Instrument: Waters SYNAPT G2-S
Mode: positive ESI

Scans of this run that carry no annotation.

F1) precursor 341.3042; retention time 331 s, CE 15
strong (>30%): 240.231 341.304
medium (5-30%): 109.101 147.035 206.207 241.237
weak (<5%): 119.087 180.137 186.103 202.185 270.265 272.205 296.292 316.199

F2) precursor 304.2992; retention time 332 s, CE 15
strong (>30%): 212.237 304.298
medium (5-30%): 213.238 262.181 267.004 272.162
weak (<5%): 105.070 133.064 144.100 157.100 217.144 250.968 259.156 272.126

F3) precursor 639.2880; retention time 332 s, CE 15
strong (>30%): 639.287
medium (5-30%): 283.017 283.260 339.289
weak (<5%): 136.930 188.094 200.244 284.264 339.279 341.307 361.268 401.269 459.219 463.225

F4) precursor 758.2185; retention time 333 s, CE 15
strong (>30%): 147.066 184.074 221.085 281.051 341.017
medium (5-30%): 207.032 266.999 282.049 283.048 326.964 342.018 355.068 415.035 503.107

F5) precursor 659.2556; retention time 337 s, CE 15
strong (>30%): 659.255
medium (5-30%): 302.965 479.191 481.207
weak (<5%): 298.991 343.198 480.184 480.194 481.183 482.204 482.219 495.255 578.289 608.294

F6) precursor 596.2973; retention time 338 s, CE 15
strong (>30%): 185.098 185.102 552.307 553.314
medium (5-30%): 126.024 127.033 155.011 186.106 211.112 212.122 341.304 384.193 596.290 596.303

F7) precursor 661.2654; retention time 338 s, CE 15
strong (>30%): 481.207 661.267
medium (5-30%): 302.961 302.968 327.078 361.268 383.141 439.204 482.209 482.218 495.266 496.268 551.325 607.383

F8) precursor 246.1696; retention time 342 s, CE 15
strong (>30%): 110.069 123.076 123.081 124.087 127.053 136.061 137.080 146.080 164.986 189.079 191.001 192.002 224.229 246.167

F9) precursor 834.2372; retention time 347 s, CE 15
strong (>30%): 221.084 281.050 282.053 355.067 356.071 357.065 834.240
medium (5-30%): 147.067 207.034 266.996 268.000 283.051 341.017 357.073

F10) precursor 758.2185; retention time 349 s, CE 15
strong (>30%): 184.075 281.051 282.051 341.017
medium (5-30%): 147.067 207.033 221.083 266.999 283.047 342.016 355.069 415.035 429.088 503.107

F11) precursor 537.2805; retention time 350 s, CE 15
strong (>30%): 155.011 281.051 282.048 313.269 313.276
medium (5-30%): 109.029 148.005 243.025 283.044 314.277 413.254 414.259 484.247 502.254

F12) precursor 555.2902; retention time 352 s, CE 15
strong (>30%): 155.010 313.276
medium (5-30%): 109.030 239.238 313.267 314.277 393.238
weak (<5%): 111.119 123.117 137.134 197.126 401.288 532.881 538.290

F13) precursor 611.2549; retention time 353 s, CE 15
strong (>30%): 266.998 355.068 611.256
medium (5-30%): 184.074 185.098 221.085 281.047 281.052 313.274 356.079 357.060 357.070 400.983 473.337

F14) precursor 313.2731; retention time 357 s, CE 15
strong (>30%): 140.016 166.032
medium (5-30%): 121.010 141.020 149.007 167.034 168.030 208.041 264.079 313.277
weak (<5%): 112.021 133.053 138.036 194.031

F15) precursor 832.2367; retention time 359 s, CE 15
strong (>30%): 221.084 266.999 281.051 355.069 356.068
medium (5-30%): 147.064 207.033 222.084 341.012 342.018 357.068 400.983 415.034 832.234

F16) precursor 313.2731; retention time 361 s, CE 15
strong (>30%): 140.017 166.032
medium (5-30%): 112.022 121.011 133.052 141.018 149.006 150.009 208.038 208.044
weak (<5%): 109.049 162.022 167.038 194.027

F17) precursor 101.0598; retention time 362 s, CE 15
strong (>30%): 101.032

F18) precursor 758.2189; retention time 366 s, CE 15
strong (>30%): 184.074 221.084 281.050 341.018
medium (5-30%): 147.065 207.030 266.997 282.047 282.055 326.968 342.019 355.069 415.038 429.091

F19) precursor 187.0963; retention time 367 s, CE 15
strong (>30%): 105.068 109.073 113.109 115.052 117.054 117.073 118.063 121.078 131.062 133.082 144.082 151.093 155.061 175.103

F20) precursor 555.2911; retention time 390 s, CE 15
strong (>30%): 159.028 291.070
medium (5-30%): 155.010 311.031 313.273
weak (<5%): 137.046 314.274

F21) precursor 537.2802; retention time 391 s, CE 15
strong (>30%): 137.046
medium (5-30%): 138.050 313.273
weak (<5%): 110.034 155.010 281.046 281.054 282.049 375.218 481.263

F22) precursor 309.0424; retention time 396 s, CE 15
strong (>30%): 107.049 108.084 112.113 132.084 140.019 152.071 162.097 173.095 181.008 181.014 220.095 228.140 235.145 262.182

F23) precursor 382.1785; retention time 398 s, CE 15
strong (>30%): 126.025 185.098
medium (5-30%): 125.016 127.032 170.076 186.104 279.116 338.187
weak (<5%): 157.067 186.097 187.094 243.089 249.105

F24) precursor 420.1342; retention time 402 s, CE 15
strong (>30%): 207.971 333.066
medium (5-30%): 163.982 208.031 209.970 223.052 223.057 267.046 334.065 334.073 335.066 358.980 363.055 420.132

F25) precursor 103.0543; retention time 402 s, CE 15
strong (>30%): 102.043 102.049 103.052 103.057

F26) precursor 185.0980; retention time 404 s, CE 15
strong (>30%): 125.017 126.023 127.030
medium (5-30%): 104.060 127.038 141.103 153.068 169.082 169.089 170.075
weak (<5%): 114.021 118.061 143.074 167.078

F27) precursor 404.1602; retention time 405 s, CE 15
strong (>30%): 191.997 207.081 317.093
medium (5-30%): 148.006 163.999 165.008 192.057 271.090 301.102 318.094 318.102 349.179 349.188 404.162

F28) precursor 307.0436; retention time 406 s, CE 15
strong (>30%): 152.068 152.075 160.043 175.002 186.023 204.033 272.164
medium (5-30%): 127.031 134.032 158.028 248.166 262.173 262.181 291.213

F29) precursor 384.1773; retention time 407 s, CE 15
strong (>30%): 126.025 185.098 186.101 187.094
medium (5-30%): 125.016 127.013 127.029 128.021 157.066 188.099
weak (<5%): 100.016 129.029 171.079 172.071

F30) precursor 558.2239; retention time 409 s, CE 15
strong (>30%): 159.027 291.069
medium (5-30%): 160.031 558.225
weak (<5%): 160.024 231.044 292.071

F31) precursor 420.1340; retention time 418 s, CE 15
strong (>30%): 223.054 333.066
medium (5-30%): 163.980 179.976 207.968 207.974 208.031 267.042 317.070 334.068 335.065 420.133
weak (<5%): 209.970 334.076

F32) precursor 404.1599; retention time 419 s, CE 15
strong (>30%): 164.001 317.087 317.093
medium (5-30%): 148.006 165.009 175.073 191.995 192.002 192.055 207.078 207.084 301.100 318.094 404.160

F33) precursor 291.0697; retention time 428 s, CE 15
strong (>30%): 159.028
medium (5-30%): 190.990
weak (<5%): 119.051 147.982 156.067 160.027 160.035 172.134 251.964 277.183

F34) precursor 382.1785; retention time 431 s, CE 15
strong (>30%): 185.098
medium (5-30%): 125.017 126.025 127.031 186.102 187.094
weak (<5%): 157.067 170.074 338.188

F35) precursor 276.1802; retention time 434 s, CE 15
strong (>30%): 201.046
medium (5-30%): 134.120 144.102 171.037 173.051 202.051
weak (<5%): 103.039 120.102 143.076 153.069 162.093 174.992 219.061 276.179

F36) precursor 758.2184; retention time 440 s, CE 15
strong (>30%): 184.073 207.033 281.050 341.016
medium (5-30%): 147.066 221.084 282.050 283.049 326.966 355.072 415.036 429.097 503.105 504.112

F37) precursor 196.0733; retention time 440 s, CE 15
strong (>30%): 108.070 123.117 135.092 136.046 139.031 145.079 151.085 152.050 153.027 155.083 156.087 167.086 179.117 180.082

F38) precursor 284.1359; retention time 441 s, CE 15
strong (>30%): 140.068 144.102 152.057 166.084
medium (5-30%): 135.031 167.087
weak (<5%): 110.034 122.094 145.106 153.058

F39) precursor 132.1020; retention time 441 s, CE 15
strong (>30%): 132.100

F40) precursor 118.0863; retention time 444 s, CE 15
strong (>30%): 118.086
weak (<5%): 106.187

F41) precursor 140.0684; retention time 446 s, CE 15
strong (>30%): 103.634 115.052 117.057

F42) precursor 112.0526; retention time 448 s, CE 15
strong (>30%): 100.023 102.064 108.418

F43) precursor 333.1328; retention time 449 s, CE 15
strong (>30%): 216.054
medium (5-30%): 172.065 217.056 219.031 240.269
weak (<5%): 100.076 142.017 157.039 241.267 259.101 333.134

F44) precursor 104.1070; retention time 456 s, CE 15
strong (>30%): 104.108 104.131

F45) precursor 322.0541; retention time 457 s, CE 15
strong (>30%): 121.991 136.074 181.116 234.012 249.029
medium (5-30%): 107.074 112.038 175.036 177.062 186.228 209.130 210.099 246.056 282.047

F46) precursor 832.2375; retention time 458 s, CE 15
strong (>30%): 221.086 266.999 281.051 341.017 355.072
medium (5-30%): 147.066 207.034 221.079 222.083 326.968 356.066 356.074 357.072 415.035

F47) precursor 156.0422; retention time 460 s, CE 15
strong (>30%): 112.114 113.702 143.073

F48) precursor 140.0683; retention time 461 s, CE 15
strong (>30%): 123.056 126.260 137.456
medium (5-30%): 106.739 122.248 125.538 133.283

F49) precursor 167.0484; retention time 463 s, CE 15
strong (>30%): 108.999 121.011 140.728

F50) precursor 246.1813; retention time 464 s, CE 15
strong (>30%): 100.075 117.103 155.091 157.184 175.908 185.070
medium (5-30%): 104.104 119.904 164.969 168.137 197.955 202.104 221.000 230.165

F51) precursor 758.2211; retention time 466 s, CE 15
strong (>30%): 184.073 221.085 281.051 341.016
medium (5-30%): 147.066 229.158 267.003 282.050 326.969 342.017 355.065 355.073 504.103 591.138

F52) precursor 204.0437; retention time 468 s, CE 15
strong (>30%): 101.017 193.149
medium (5-30%): 102.022 121.990 134.041 135.066 144.083 162.089 176.109 177.115 178.121 192.136 192.142 193.142

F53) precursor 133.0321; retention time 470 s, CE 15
strong (>30%): 106.064 119.035 121.092 121.908

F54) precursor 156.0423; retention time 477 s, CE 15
strong (>30%): 102.055 104.882 117.061 130.061

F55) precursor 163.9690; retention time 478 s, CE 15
strong (>30%): 118.081 121.086 124.025 135.030 138.090 149.072 150.022

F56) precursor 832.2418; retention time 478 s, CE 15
strong (>30%): 185.960 281.046 281.052 332.954 332.962 355.070 457.960
medium (5-30%): 185.955 221.084 282.051 341.015 356.068 357.066 457.970

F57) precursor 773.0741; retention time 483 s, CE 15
strong (>30%): 148.004 273.018 398.032
medium (5-30%): 400.028 523.045
weak (<5%): 149.010 150.001 274.019 275.014 399.036 525.042

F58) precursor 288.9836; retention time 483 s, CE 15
strong (>30%): 163.969
medium (5-30%): 119.048 147.043 181.979
weak (<5%): 201.035 204.102

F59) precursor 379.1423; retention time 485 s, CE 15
strong (>30%): 127.033 276.080
medium (5-30%): 108.044 109.052 110.061 140.018 152.070 208.043 258.071 277.081 277.088 292.073 335.153 336.155

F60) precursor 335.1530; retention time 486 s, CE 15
strong (>30%): 127.033 276.079
medium (5-30%): 108.044 109.044 112.020 134.061 152.072 153.002 167.963 184.112 243.094 258.069 325.341 335.155

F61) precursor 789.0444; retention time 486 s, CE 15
strong (>30%): 163.977 288.983 413.997 414.007
medium (5-30%): 290.987 414.998 415.993 539.019 664.023
weak (<5%): 165.973 289.989 416.009 539.003 541.025

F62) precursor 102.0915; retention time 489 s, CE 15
strong (>30%): 102.088

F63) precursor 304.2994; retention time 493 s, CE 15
strong (>30%): 212.233 212.239 304.297
medium (5-30%): 102.091 110.085 121.084 150.053 198.069 198.110 213.240 230.745 244.110 250.968 291.145

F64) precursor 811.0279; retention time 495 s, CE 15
strong (>30%): 185.960 310.970 435.985
medium (5-30%): 187.955 312.970 435.973 437.980 560.993
weak (<5%): 126.022 186.959 311.959 436.988 437.970 561.997

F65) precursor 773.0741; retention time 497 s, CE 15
strong (>30%): 148.004 273.018 398.032
medium (5-30%): 399.034 400.030 523.044
weak (<5%): 149.008 150.000 274.020 275.014 524.048 525.044

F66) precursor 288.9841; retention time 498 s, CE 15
strong (>30%): 163.969
medium (5-30%): 100.008 119.050 147.045 181.980
weak (<5%): 109.066 120.927 147.039 152.038 161.953 166.075 204.098 204.102 287.353

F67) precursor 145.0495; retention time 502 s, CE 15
strong (>30%): 119.049
medium (5-30%): 102.046 104.058 112.112 114.034 118.068 120.051 121.057 122.113 133.054

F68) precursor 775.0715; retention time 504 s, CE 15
strong (>30%): 148.004 273.018 398.031
medium (5-30%): 149.006 150.000 274.022 275.013 399.035 400.028 524.047 525.034 525.047
weak (<5%): 523.040 523.051

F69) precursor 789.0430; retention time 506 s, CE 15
strong (>30%): 163.978 288.984 413.997
medium (5-30%): 290.981 415.001 415.996 539.012
weak (<5%): 164.978 165.974 289.983 414.990 416.012 541.014

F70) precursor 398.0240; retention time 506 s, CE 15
strong (>30%): 147.992 191.033 273.006 275.002
medium (5-30%): 145.974 148.003 148.991 149.986 158.092 166.003 185.098 193.031 274.007 296.292

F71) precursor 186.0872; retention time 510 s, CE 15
strong (>30%): 100.111 103.028 112.114 127.037 133.056 139.091 141.102 146.976 147.991 160.092 167.082 169.058 169.073 186.084

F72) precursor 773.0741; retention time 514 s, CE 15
strong (>30%): 148.004 273.018 398.032
medium (5-30%): 400.028 523.046
weak (<5%): 149.008 150.000 274.020 275.013 399.028 399.037 524.046 525.039

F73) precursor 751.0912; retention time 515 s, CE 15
strong (>30%): 126.022
medium (5-30%): 127.026 128.018 251.034 251.041 253.032 376.049 501.059 501.067 626.076
weak (<5%): 108.010 252.038 626.089 691.208

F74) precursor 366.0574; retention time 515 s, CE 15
strong (>30%): 110.072 116.071 127.034 136.065 136.075 146.061 193.083 324.332
medium (5-30%): 119.049 137.021 206.092 231.026 281.198 324.323

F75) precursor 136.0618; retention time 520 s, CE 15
strong (>30%): 119.035 136.063
medium (5-30%): 109.048 110.033

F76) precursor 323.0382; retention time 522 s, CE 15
strong (>30%): 110.072 122.083 126.023 127.035 128.072 131.054 135.853 147.042 149.072 191.115 205.103 236.084 262.132 323.040

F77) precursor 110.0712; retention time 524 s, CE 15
strong (>30%): 109.029

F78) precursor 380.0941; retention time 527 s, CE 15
strong (>30%): 110.070 126.024 185.098 186.102 237.083 380.097
medium (5-30%): 125.016 153.105 154.086 170.075 195.085 203.053 280.078 282.104

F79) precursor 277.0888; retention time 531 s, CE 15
strong (>30%): 201.046
medium (5-30%): 102.090 110.071 127.033 154.079 171.034 173.049 183.033 202.048 277.088
weak (<5%): 129.069 130.092 170.026 248.990

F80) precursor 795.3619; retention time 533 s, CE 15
strong (>30%): 795.363
medium (5-30%): 635.313 681.319 706.351 778.337 779.339
weak (<5%): 636.316 663.310 664.309 680.333 682.325 707.347 707.364 780.344

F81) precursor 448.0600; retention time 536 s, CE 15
strong (>30%): 110.071 120.082 129.100 422.204 448.061
medium (5-30%): 181.094 212.232 231.012 246.138 252.101 253.103 266.111 335.161 349.150

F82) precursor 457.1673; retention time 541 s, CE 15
strong (>30%): 127.033 184.091 186.106
medium (5-30%): 113.108 185.096 230.096 310.115 326.110
weak (<5%): 125.017 126.025 187.108

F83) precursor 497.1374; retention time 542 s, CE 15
strong (>30%): 268.052
medium (5-30%): 127.032 164.989 180.984 186.106 194.015 209.039 224.062 269.054 270.049
weak (<5%): 166.985 187.109 208.978

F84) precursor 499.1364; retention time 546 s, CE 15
strong (>30%): 186.106 268.051 269.054 270.048
medium (5-30%): 127.033 164.988 166.986 180.983 182.980 187.108 188.102 196.013 226.059 271.050

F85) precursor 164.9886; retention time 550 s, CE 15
strong (>30%): 106.059 115.054 118.041 120.080 120.085 121.092 127.055 135.066 140.047 150.111 151.098

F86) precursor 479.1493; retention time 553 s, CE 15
strong (>30%): 149.015 165.010 178.041 186.107 191.048 252.077 289.018 305.013
medium (5-30%): 127.033 193.065 208.086 253.078 376.085 392.080

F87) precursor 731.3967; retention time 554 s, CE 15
strong (>30%): 110.072 120.081 235.122 268.054 286.177 383.230 403.706 498.793 508.800 522.801 583.343 645.360 694.383 731.403

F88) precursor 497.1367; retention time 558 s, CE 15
strong (>30%): 186.105 268.052
medium (5-30%): 127.031 164.988 166.985 180.982 184.075 194.015 208.978 209.019 224.061 269.053 270.051 394.057

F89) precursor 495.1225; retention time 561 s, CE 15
strong (>30%): 164.988 184.073 186.105 207.022 268.052 304.991 320.988 392.056
medium (5-30%): 124.999 127.032 222.048 306.991 408.049 408.058

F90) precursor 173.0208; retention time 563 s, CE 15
strong (>30%): 102.092 111.065 112.077 117.051 128.052
medium (5-30%): 129.055 157.107

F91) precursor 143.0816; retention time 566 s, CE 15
strong (>30%): 143.085
medium (5-30%): 130.068
